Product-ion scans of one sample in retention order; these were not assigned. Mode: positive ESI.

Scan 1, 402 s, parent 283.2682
79.0595 (75), 81.0721 (62), 83.0848 (60), 95.0848 (96), 114.0601 (57), 129.0950 (68), 157.1220 (57), 163.1504 (60), 242.2840 (100), 265.2541 (79)

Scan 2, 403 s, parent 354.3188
75.0256 (8), 95.0170 (14), 117.0726 (11), 131.0896 (10), 147.0838 (8), 313.2924 (26), 331.3022 (100), 332.3068 (28), 349.3108 (14), 354.3174 (37)

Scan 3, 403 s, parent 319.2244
97.1024 (1), 131.0732 (2), 189.1642 (2), 237.1309 (2), 282.2552 (2), 298.1407 (2), 317.1292 (2), 317.3779 (2), 319.2248 (100)

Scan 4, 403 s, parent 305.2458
91.0540 (4), 121.0136 (4), 139.0225 (6), 155.0222 (4), 155.9735 (5), 205.0879 (5), 212.2388 (4), 216.9686 (5), 303.1454 (5), 305.2432 (100)

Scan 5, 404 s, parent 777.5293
157.0857 (6), 175.1496 (6), 235.1332 (6), 283.1764 (6), 307.2265 (8), 530.7791 (7), 735.5198 (7), 761.9071 (7), 773.5725 (6), 777.5399 (100)

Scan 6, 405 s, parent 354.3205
75.0273 (10), 77.0052 (17), 95.0158 (12), 117.0732 (14), 147.0839 (14), 313.2894 (30), 331.3042 (100), 332.3051 (25), 349.3098 (10), 354.3164 (37)

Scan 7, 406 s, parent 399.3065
88.0773 (3), 146.0462 (2), 171.0103 (2), 180.0484 (2), 213.0791 (3), 337.2973 (2), 379.3168 (9), 380.3297 (3), 397.3244 (9), 399.3095 (100)

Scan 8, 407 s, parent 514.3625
81.0313 (40), 117.0912 (100), 118.0924 (24), 157.1025 (40), 175.1326 (63), 186.1244 (65), 233.1679 (14), 234.1794 (12), 291.2149 (14), 368.2841 (15)

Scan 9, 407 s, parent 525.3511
89.0576 (9), 133.0871 (11), 134.0911 (5), 177.1136 (9), 242.2831 (12), 327.1993 (12), 389.2412 (5), 509.4009 (6), 523.3218 (8), 525.3499 (100)

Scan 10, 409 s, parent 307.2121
137.0052 (9), 153.0068 (17), 171.0170 (13), 172.0065 (11), 205.1058 (8), 223.1188 (12), 239.1122 (6), 305.1837 (9), 305.2452 (100), 307.2107 (41)

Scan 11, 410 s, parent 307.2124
90.9889 (7), 137.0123 (11), 153.0048 (7), 155.0169 (7), 171.0147 (29), 223.1141 (8), 239.1130 (15), 289.2000 (7), 305.2448 (100), 307.2103 (57)

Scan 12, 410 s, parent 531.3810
216.1604 (2), 229.9238 (2), 254.9981 (2), 331.2941 (2), 368.2880 (2), 369.1686 (2), 511.3399 (2), 513.4380 (2), 529.3524 (3), 531.3868 (100)

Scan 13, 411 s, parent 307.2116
137.0104 (16), 138.0061 (7), 144.1697 (8), 153.0010 (17), 171.0128 (22), 223.1175 (19), 305.1542 (15), 305.2455 (100), 305.3091 (7), 307.2119 (43)

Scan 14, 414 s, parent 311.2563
77.0066 (100), 97.1020 (48), 101.0411 (54), 135.1155 (52), 162.1002 (55), 231.0488 (48), 255.1115 (71), 269.2256 (48), 309.1563 (52), 309.2053 (50)

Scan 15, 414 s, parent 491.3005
81.0717 (3), 83.0909 (3), 95.0891 (3), 123.1192 (3), 171.0132 (3), 423.0484 (3), 488.3750 (13), 488.8099 (3), 489.3578 (4), 491.2963 (100)

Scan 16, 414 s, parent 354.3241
75.0270 (8), 77.0047 (21), 79.0210 (9), 117.0742 (14), 121.0676 (8), 131.0897 (16), 313.2944 (28), 331.3031 (100), 332.3054 (14), 349.3148 (11)

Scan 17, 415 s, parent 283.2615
79.0543 (7), 85.1054 (15), 141.0686 (8), 151.1473 (10), 209.1881 (10), 225.1649 (7), 247.2467 (12), 265.2610 (9), 281.2946 (8), 283.2653 (100)

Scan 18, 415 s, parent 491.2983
135.1215 (5), 152.8871 (5), 194.1189 (7), 198.1088 (5), 228.9513 (6), 255.2259 (7), 375.2561 (7), 488.3578 (25), 489.3755 (8), 491.2960 (100)

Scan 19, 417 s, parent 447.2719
255.2320 (4), 321.1504 (5), 342.7573 (4), 384.1614 (4), 428.3984 (8), 444.3375 (18), 445.2230 (5), 445.2874 (6), 445.3455 (6), 447.2710 (100)

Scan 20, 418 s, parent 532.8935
99.0792 (11), 101.0956 (10), 117.0900 (100), 146.1129 (9), 175.1335 (90), 176.1374 (9), 233.1751 (50), 247.2198 (13), 256.1732 (11), 531.3755 (44)

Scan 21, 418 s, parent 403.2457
83.0544 (10), 255.2200 (7), 265.2510 (4), 340.3649 (11), 341.3593 (5), 345.2366 (8), 345.2838 (6), 393.8047 (5), 401.3058 (11), 403.2446 (100)

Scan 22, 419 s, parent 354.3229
77.0047 (14), 113.0788 (7), 117.0706 (8), 131.0909 (11), 313.2949 (15), 314.2976 (11), 331.3038 (100), 332.3117 (17), 335.2921 (12), 349.3135 (12)

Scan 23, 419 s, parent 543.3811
117.0901 (100), 118.0945 (30), 175.1327 (71), 186.1260 (39), 233.1712 (23), 291.2149 (17), 331.1978 (20), 389.2636 (23), 541.3354 (20), 541.4993 (50)

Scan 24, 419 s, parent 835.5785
433.2946 (5), 477.3295 (5), 537.3500 (6), 597.4083 (7), 657.3830 (5), 659.4497 (6), 719.4492 (6), 778.4321 (7), 794.5461 (5), 835.5754 (100)

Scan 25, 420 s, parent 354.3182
75.0250 (20), 77.0057 (24), 83.0862 (15), 107.0528 (14), 117.0746 (18), 131.0866 (14), 313.2959 (24), 331.3012 (100), 332.3087 (34), 354.3209 (56)

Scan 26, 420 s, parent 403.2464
101.0612 (4), 171.0143 (3), 189.0238 (3), 220.9614 (3), 247.2508 (3), 283.2697 (3), 369.3149 (3), 401.2787 (3), 401.3340 (3), 403.2466 (100)

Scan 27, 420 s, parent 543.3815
81.0296 (29), 101.0948 (16), 117.0903 (100), 157.1070 (14), 175.1361 (50), 186.1229 (63), 215.1412 (31), 233.1727 (24), 407.3007 (14), 447.3006 (13)

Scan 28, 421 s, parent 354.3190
75.0257 (22), 77.0048 (29), 95.0171 (11), 99.0630 (10), 113.0797 (15), 131.0878 (12), 313.2925 (32), 331.3036 (100), 332.3014 (21), 354.3182 (76)

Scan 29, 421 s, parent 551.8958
117.0921 (100), 157.1034 (16), 186.1264 (33), 215.1461 (23), 233.1484 (14), 242.2863 (15), 244.1656 (16), 385.2744 (14), 543.8907 (20), 550.3878 (20)

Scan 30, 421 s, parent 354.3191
75.0258 (8), 77.0054 (22), 95.0149 (11), 99.0607 (8), 131.0876 (13), 313.2928 (20), 331.3026 (100), 332.3062 (21), 349.3125 (11), 354.3205 (52)

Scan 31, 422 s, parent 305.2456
137.0065 (4), 165.0947 (3), 172.1198 (4), 252.1055 (3), 263.2263 (4), 303.1416 (4), 305.2461 (100)

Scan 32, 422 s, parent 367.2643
90.0615 (6), 98.1030 (5), 107.0171 (5), 118.0318 (4), 197.0596 (5), 211.0359 (5), 321.1283 (4), 348.2415 (3), 348.3173 (4), 367.2643 (100)

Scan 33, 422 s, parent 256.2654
97.0613 (4), 98.1055 (4), 109.1000 (4), 111.1168 (4), 121.1004 (6), 211.1011 (4), 211.1243 (4), 215.0700 (4), 219.2153 (8), 256.2646 (100)

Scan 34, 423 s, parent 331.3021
93.0682 (35), 111.0671 (47), 125.1309 (40), 127.1465 (41), 153.0042 (65), 161.1025 (37), 227.2032 (40), 268.3032 (77), 312.3253 (54), 331.3021 (100)

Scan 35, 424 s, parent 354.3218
77.0050 (15), 95.0165 (8), 117.0726 (9), 131.0895 (16), 295.2834 (9), 313.2922 (28), 331.3038 (100), 332.3071 (40), 349.3131 (9), 354.3192 (75)

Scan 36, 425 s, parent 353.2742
75.0271 (11), 77.0054 (18), 99.0626 (13), 113.0745 (9), 117.0721 (13), 131.0882 (18), 313.2929 (26), 331.3026 (100), 332.3078 (15), 338.3393 (10)

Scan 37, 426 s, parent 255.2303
84.0680 (20), 97.0632 (26), 97.0915 (29), 129.0872 (21), 139.1159 (39), 157.1620 (29), 199.8598 (26), 213.2127 (20), 237.2177 (35), 255.2341 (100)

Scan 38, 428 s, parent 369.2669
117.0753 (10), 136.0431 (12), 151.1113 (8), 299.0502 (8), 303.0125 (8), 350.2791 (9), 352.2794 (8), 353.3142 (12), 359.7912 (10), 367.2664 (100)

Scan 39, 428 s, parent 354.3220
117.0727 (10), 131.0886 (13), 147.0836 (7), 313.2911 (20), 331.3033 (100), 332.3075 (26), 333.3023 (7), 338.3451 (11), 349.3127 (9), 354.3192 (55)

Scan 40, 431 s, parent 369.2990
99.0667 (3), 102.0393 (4), 119.0874 (2), 126.0907 (3), 204.1377 (3), 295.1764 (5), 300.9434 (4), 349.2520 (3), 367.2686 (18), 369.2960 (100)

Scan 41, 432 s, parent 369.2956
97.1003 (1), 117.0011 (2), 117.0497 (2), 283.2508 (2), 304.2188 (1), 324.3278 (2), 327.1959 (1), 367.2650 (12), 367.3345 (2), 369.2970 (100)

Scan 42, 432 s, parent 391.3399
89.0579 (11), 127.0094 (8), 127.0901 (11), 149.0227 (8), 172.0116 (8), 195.1243 (100), 291.2262 (9), 359.2807 (15), 359.7828 (9), 368.2687 (8)

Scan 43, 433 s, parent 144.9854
121.9662 (100), 123.9644 (7), 131.9592 (14), 144.9829 (44)

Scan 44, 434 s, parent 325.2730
77.0060 (62), 97.0958 (100), 117.0360 (92), 127.0736 (76), 131.0452 (95), 138.0662 (70), 171.0802 (65), 177.1254 (59), 184.1279 (62), 281.1495 (84)

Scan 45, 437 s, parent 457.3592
95.0762 (47), 155.0969 (58), 173.0199 (95), 190.9519 (81), 297.1528 (49), 303.2318 (51), 429.2256 (46), 448.8052 (44), 455.2221 (96), 455.2903 (100)

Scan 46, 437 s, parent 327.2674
95.0162 (15), 95.0891 (5), 117.0356 (16), 118.0378 (8), 179.1195 (5), 207.1301 (4), 284.2980 (5), 304.2763 (6), 325.2686 (12), 327.2708 (100)

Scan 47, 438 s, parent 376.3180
89.0613 (12), 90.9704 (5), 237.1468 (6), 287.2094 (9), 320.1645 (11), 340.2834 (6), 357.3008 (7), 358.2908 (9), 376.3196 (100)

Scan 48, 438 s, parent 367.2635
175.1286 (5), 199.1702 (4), 221.1874 (6), 288.1468 (5), 304.7906 (8), 307.2547 (7), 336.2806 (5), 350.3282 (7), 365.1487 (8), 367.2669 (100)

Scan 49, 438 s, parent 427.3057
149.0448 (10), 171.0061 (7), 186.0598 (7), 205.1263 (8), 254.2530 (8), 407.3083 (9), 425.2604 (8), 425.2918 (26), 425.3486 (15), 427.3036 (100)

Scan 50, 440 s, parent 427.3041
83.0845 (7), 117.0905 (6), 138.9860 (9), 175.0434 (6), 229.0745 (7), 311.3121 (6), 371.2037 (6), 408.2892 (5), 425.2899 (10), 427.3028 (100)

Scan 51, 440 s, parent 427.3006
155.0181 (11), 261.0949 (11), 302.1545 (17), 327.3136 (11), 357.2506 (10), 386.2675 (13), 407.2998 (30), 425.2548 (18), 425.2921 (22), 427.3044 (100)

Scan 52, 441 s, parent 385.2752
81.0304 (7), 143.0136 (65), 277.2536 (6), 323.2704 (7), 341.1148 (7), 368.2692 (8), 383.2366 (14), 383.2766 (100), 383.3329 (8), 385.2763 (89)

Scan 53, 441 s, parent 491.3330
85.0995 (25), 117.0835 (27), 127.0729 (31), 137.0073 (36), 215.1281 (40), 239.1068 (34), 329.2836 (32), 338.3563 (31), 471.2302 (35), 491.3357 (100)

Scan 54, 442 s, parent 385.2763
114.0072 (7), 137.1316 (7), 143.0141 (44), 157.0254 (6), 269.1511 (10), 346.8436 (8), 383.2146 (6), 383.2778 (100), 383.3998 (5), 385.2803 (42)

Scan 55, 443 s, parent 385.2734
97.0971 (6), 120.8516 (9), 143.0155 (52), 144.0016 (6), 250.1301 (5), 252.9893 (7), 285.2265 (5), 382.7910 (6), 383.2793 (100), 385.2766 (70)

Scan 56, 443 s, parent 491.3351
101.0602 (7), 129.0937 (9), 133.1051 (9), 185.0936 (7), 213.2160 (12), 255.2289 (10), 488.3288 (11), 489.3122 (8), 489.4179 (7), 491.3362 (100)

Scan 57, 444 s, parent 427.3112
107.0892 (100), 153.0022 (95), 171.0160 (77), 175.1331 (47), 201.0393 (40), 287.2876 (53), 385.2827 (43), 407.2920 (75), 407.3264 (58), 411.2842 (47)

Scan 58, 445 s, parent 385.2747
113.0946 (10), 132.9940 (17), 143.0140 (97), 171.0467 (11), 309.1116 (13), 311.2051 (12), 346.6595 (14), 383.2753 (88), 383.3606 (12), 385.2773 (100)

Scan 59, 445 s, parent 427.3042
117.0894 (12), 153.0047 (5), 171.0140 (6), 175.1467 (7), 339.8774 (8), 341.8791 (7), 407.2973 (6), 411.2700 (9), 425.2854 (13), 427.3032 (100)

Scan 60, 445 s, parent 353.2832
77.0052 (8), 95.0157 (6), 117.0732 (11), 131.0894 (10), 147.0824 (9), 313.2928 (25), 331.3035 (100), 332.3059 (19), 349.3143 (7), 353.2849 (10)

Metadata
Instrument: maXis
Study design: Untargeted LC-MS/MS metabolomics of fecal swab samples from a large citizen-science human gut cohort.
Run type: blank
Title: AmericanGut3K dataset
